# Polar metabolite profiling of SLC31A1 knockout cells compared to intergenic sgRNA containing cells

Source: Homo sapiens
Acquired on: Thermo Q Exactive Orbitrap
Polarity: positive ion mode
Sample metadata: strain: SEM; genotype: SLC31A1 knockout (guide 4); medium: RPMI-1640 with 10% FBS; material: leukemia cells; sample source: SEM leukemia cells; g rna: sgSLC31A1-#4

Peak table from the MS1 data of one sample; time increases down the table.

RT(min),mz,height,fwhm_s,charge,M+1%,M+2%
4.88,313.103,2.7e5,18,-,-,-
4.90,186.087,2.2e6,14,1,12,-
4.90,127.039,6.4e5,38,-,-,-
4.90,202.084,3.4e5,16,-,-,-
4.92,201.077,4.4e5,16,-,-,-
4.93,221.113,5.7e5,8,-,-,-
4.93,416.013,5.6e5,13,-,-,-
4.93,136.063,5.5e5,14,-,-,-
4.93,201.095,3.1e5,16,-,-,-
4.95,396.979,5.0e5,42,1,22,-
4.95,206.045,3.7e5,34,-,-,-
4.95,202.107,3.5e5,42,-,-,-
4.97,414.231,4.5e5,64,-,-,-
4.99,221.092,1.8e6,20,-,-,-
4.99,217.140,4.0e5,15,-,-,-
5.01,126.101,2.0e6,8,-,-,-
5.01,130.159,1.3e6,8,-,-,-
5.01,414.236,3.4e5,33,-,-,-
5.03,172.106,1.9e6,18,-,-,-
5.03,124.085,4.4e5,17,-,-,-
5.03,158.090,4.1e5,14,-,-,-
5.03,328.139,3.6e5,45,-,-,-
5.03,140.079,2.8e5,16,-,-,-
5.03,152.108,2.7e5,20,-,-,-
5.05,175.110,2.2e6,17,-,-,-
5.05,118.065,3.7e5,22,-,-,-
5.05,199.116,2.8e5,11,-,-,-
5.07,89.997,1.4e6,26,-,-,-
5.07,813.973,8.0e5,54,-,-,-
5.07,187.071,3.8e5,16,-,-,-
5.09,128.101,2.0e6,16,-,-,-
5.09,97.028,2.6e5,33,-,-,-
5.11,118.086,1.3e6,8,-,-,-
5.13,812.976,2.3e6,60,-,-,-
5.13,414.034,1.3e6,45,-,-,-
5.13,418.008,4.8e5,36,-,-,-
5.13,814.973,2.5e5,40,-,-,-
5.13,176.122,2.3e5,11,-,-,-
5.13,414.058,2.2e5,13,-,-,-
5.15,83.060,1.8e6,15,-,-,-
5.15,152.082,4.2e5,14,-,-,-
5.16,379.972,7.3e5,55,-,-,-
5.18,222.097,1.1e6,7,-,-,-
5.18,85.028,4.1e5,15,-,-,-
5.18,113.071,2.8e5,5,-,-,-
5.20,123.080,5.0e5,36,-,-,-
5.22,111.081,1.6e6,21,1,10,-
5.22,414.042,5.1e5,39,-,-,-
5.24,90.108,4.4e5,54,-,-,-
5.24,414.223,4.1e5,40,-,-,-
5.24,417.996,3.5e5,18,-,-,-
5.26,103.500,3.2e5,67,-,-,-
5.28,810.008,3.8e5,30,-,-,-
5.30,89.997,1.4e6,16,-,-,-
5.30,413.773,3.0e5,9,-,-,-
5.32,137.071,2.2e6,8,-,-,-
5.32,413.983,2.0e6,60,-,-,-
5.32,89.995,4.7e5,42,-,-,-
5.34,413.787,4.1e5,33,-,-,-
5.34,380.963,4.0e5,53,-,-,-
5.36,83.060,1.8e6,13,-,-,-
5.37,130.050,1.9e6,5,-,-,-
5.37,173.083,1.6e6,11,-,-,-
5.37,212.102,6.1e5,10,-,-,-
5.37,198.087,4.7e5,9,-,-,-
5.37,243.061,3.5e5,44,-,-,-
5.37,325.103,3.4e5,32,-,-,-
5.37,335.006,2.7e5,7,-,-,-
5.37,151.087,2.3e5,14,-,-,-
5.39,170.045,1.8e6,10,-,-,-
5.39,243.097,1.6e6,11,1,11,9
5.39,302.087,1.5e6,8,1,12,-
5.39,244.081,1.4e6,13,1,13,-
5.39,180.065,1.3e6,9,-,-,-
5.39,199.071,1.1e6,9,-,-,-
5.39,290.087,1.0e6,8,-,-,-
5.39,272.076,9.4e5,9,-,-,-
5.39,166.050,9.4e5,7,-,-,-
5.39,403.005,6.9e5,6,-,-,-
5.39,491.982,6.8e5,108,-,-,-
5.39,173.081,6.6e5,11,-,-,-
5.39,315.118,6.6e5,7,-,-,-
5.39,212.055,6.0e5,11,-,-,-
5.39,207.076,5.9e5,14,-,-,-
5.39,170.081,5.8e5,11,-,-,-
5.39,179.081,5.3e5,7,-,-,-
5.39,268.081,5.2e5,18,-,-,-
5.39,298.092,4.4e5,11,-,-,-
5.39,314.087,4.4e5,13,-,-,-
5.39,224.055,4.3e5,9,-,-,-
5.39,226.132,4.2e5,8,-,-,-
5.39,309.126,4.1e5,6,-,-,-
5.39,297.108,4.0e5,10,-,-,-
5.39,331.113,3.8e5,9,-,-,-
5.39,398.976,3.1e5,7,-,-,-
5.39,257.077,3.1e5,10,-,-,-
5.39,142.063,3.0e5,9,-,-,-
5.39,208.060,2.9e5,10,-,-,-
5.39,330.081,2.7e5,25,-,-,-
5.39,869.942,2.5e5,16,-,-,-
